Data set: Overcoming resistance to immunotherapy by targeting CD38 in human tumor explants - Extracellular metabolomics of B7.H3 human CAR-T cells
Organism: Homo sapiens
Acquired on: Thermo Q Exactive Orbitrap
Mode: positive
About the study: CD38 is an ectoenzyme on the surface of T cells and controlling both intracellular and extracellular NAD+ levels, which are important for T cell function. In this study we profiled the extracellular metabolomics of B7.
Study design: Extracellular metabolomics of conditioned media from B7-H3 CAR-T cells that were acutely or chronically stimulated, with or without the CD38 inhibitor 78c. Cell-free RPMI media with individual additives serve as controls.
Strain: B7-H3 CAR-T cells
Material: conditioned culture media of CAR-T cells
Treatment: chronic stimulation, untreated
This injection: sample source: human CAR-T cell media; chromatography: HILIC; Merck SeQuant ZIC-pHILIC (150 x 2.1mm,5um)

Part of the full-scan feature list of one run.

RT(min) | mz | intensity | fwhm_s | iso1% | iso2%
6.44 | 133.039 | 3.9e5 | 10 | - | -
6.44 | 166.053 | 3.7e5 | 11 | - | -
6.45 | 150.053 | 2.0e6 | 11 | - | -
6.45 | 241.082 | 5.9e5 | 29 | - | -
6.45 | 207.104 | 3.6e5 | 7 | - | -
6.45 | 237.113 | 3.1e5 | 16 | - | -
6.49 | 167.082 | 3.6e5 | 62 | - | -
6.49 | 221.083 | 3.0e5 | 14 | - | -
6.51 | 213.123 | 6.4e5 | 22 | - | -
6.51 | 282.049 | 4.8e5 | 13 | - | -
6.53 | 90.091 | 2.2e6 | 12 | 8 | -
6.53 | 238.109 | 1.6e6 | 15 | - | -
6.53 | 204.087 | 1.5e6 | 27 | - | -
6.53 | 253.109 | 9.4e5 | 13 | - | -
6.53 | 178.123 | 9.1e5 | 22 | 18 | -
6.53 | 270.135 | 8.8e5 | 12 | - | -
6.53 | 275.091 | 7.9e5 | 10 | - | -
6.53 | 374.109 | 6.3e5 | 13 | - | -
6.53 | 172.078 | 4.6e5 | 14 | - | -
6.53 | 374.136 | 4.5e5 | 12 | - | -
6.53 | 199.064 | 4.4e5 | 13 | - | -
6.53 | 221.113 | 4.2e5 | 13 | - | -
6.53 | 373.113 | 3.4e5 | 12 | - | -
6.53 | 252.113 | 2.9e5 | 9 | - | -
6.53 | 243.065 | 2.9e5 | 10 | - | -
6.53 | 112.055 | 2.8e5 | 6 | - | -
6.55 | 138.055 | 1.6e6 | 8 | - | -
6.55 | 186.076 | 8.6e5 | 18 | - | -
6.57 | 104.071 | 3.1e6 | 24 | - | -
6.57 | 222.097 | 7.4e5 | 29 | - | -
6.57 | 113.048 | 5.2e5 | 9 | - | -
6.57 | 226.180 | 2.9e5 | 60 | - | -
6.59 | 90.055 | 8.9e5 | 30 | - | -
6.59 | 230.102 | 7.2e5 | 17 | - | -
6.59 | 128.107 | 4.2e5 | 62 | - | -
6.59 | 126.055 | 4.1e5 | 55 | - | -
6.59 | 130.061 | 3.4e5 | 20 | - | -
6.61 | 113.107 | 4.4e5 | 17 | - | -
6.61 | 112.048 | 3.0e5 | 8 | - | -
6.63 | 203.082 | 7.8e5 | 40 | - | -
